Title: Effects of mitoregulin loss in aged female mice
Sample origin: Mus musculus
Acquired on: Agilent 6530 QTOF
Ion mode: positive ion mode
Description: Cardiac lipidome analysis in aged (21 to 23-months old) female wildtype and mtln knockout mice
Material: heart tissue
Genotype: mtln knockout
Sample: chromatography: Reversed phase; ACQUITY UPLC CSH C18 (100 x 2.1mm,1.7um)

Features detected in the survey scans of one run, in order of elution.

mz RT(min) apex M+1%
127.147 4.45 1.8e3 -
141.163 4.45 1.7e3 -
363.345 4.46 9.0e3 -
355.320 4.46 6.2e3 -
295.299 4.46 4.9e3 23
456.439 4.46 3.0e3 -
444.438 4.46 2.9e3 -
327.336 4.46 2.6e3 -
665.325 4.46 2.5e3 47
217.104 4.47 5.1e3 -
394.364 4.47 2.6e3 40
100.112 4.47 2.5e3 -
804.471 4.50 8.1e3 -
806.470 4.50 6.1e3 46
402.740 4.50 4.2e3 -
403.739 4.50 3.0e3 -
348.325 4.50 2.8e3 -
628.195 4.51 6.0e3 63
480.385 4.52 4.2e3 -
283.176 4.52 4.0e3 -
690.601 4.52 3.1e3 51
796.515 4.52 2.1e3 53
489.312 4.52 1.8e3 -
256.176 4.53 3.9e3 -
449.288 4.53 2.4e3 -
397.278 4.53 2.2e3 -
359.316 4.54 1.9e4 26
239.149 4.54 1.1e4 20
365.324 4.54 5.0e3 25
341.306 4.54 2.9e3 -
261.143 4.54 2.7e3 -
450.428 4.54 2.6e3 -
882.576 4.54 2.5e3 53
747.587 4.54 2.5e3 51
742.631 4.54 2.4e3 -
440.403 4.54 2.2e3 -
723.631 4.54 1.9e3 -
846.562 4.54 1.7e3 58
436.340 4.56 2.4e4 28
256.226 4.56 2.0e4 18
376.341 4.56 1.3e4 -
254.212 4.56 4.6e3 -
459.408 4.56 2.2e3 -
255.230 4.56 1.7e3 -
272.221 4.56 1.7e3 -
525.365 4.56 1.7e3 -
564.425 4.56 1.7e3 -
501.462 4.57 7.1e3 38
515.477 4.57 3.7e3 40
724.462 4.57 1.7e3 103
355.285 4.58 2.4e4 29
377.267 4.58 8.8e3 24
442.388 4.58 4.6e3 34
243.161 4.58 4.4e3 -
131.033 4.58 3.3e3 -
356.350 4.58 2.4e3 -
456.398 4.58 2.1e3 -
490.386 4.58 1.8e3 -
113.023 4.58 1.8e3 -
196.127 4.58 1.8e3 -
438.271 4.58 1.7e3 -
875.540 4.59 8.1e3 98
584.029 4.59 7.1e3 111
645.629 4.59 3.0e3 -
342.332 4.59 2.2e3 -
671.645 4.60 1.0e4 52
319.299 4.60 2.6e3 -
514.321 4.60 1.7e3 -
430.367 4.62 1.8e3 -
525.902 4.62 1.6e3 -
767.612 4.63 3.5e3 61
408.379 4.63 2.8e3 -
526.384 4.63 2.8e3 -
556.456 4.63 2.6e3 38
537.370 4.63 2.0e3 -
525.905 4.63 1.7e3 -
721.358 4.69 9.5e3 55
772.464 4.69 9.0e3 60
744.432 4.69 4.4e3 54
798.481 4.69 3.6e3 62
565.303 4.69 3.4e3 47
737.331 4.69 2.4e3 52
338.341 4.70 8.3e3 23
395.257 4.70 3.9e3 -
245.175 4.70 3.6e3 -
115.039 4.70 2.4e3 -
133.050 4.70 2.1e3 -
384.776 4.70 1.8e3 51
436.340 4.71 1.9e4 30
256.226 4.71 1.6e4 18
501.462 4.71 9.4e3 40
272.222 4.71 6.5e3 18
502.351 4.71 5.2e3 -
254.211 4.71 4.8e3 -
452.313 4.71 3.5e3 34
278.209 4.71 2.9e3 -
769.561 4.71 2.7e3 -
516.483 4.71 2.7e3 -
255.225 4.71 1.7e3 -
478.390 4.72 1.9e4 32
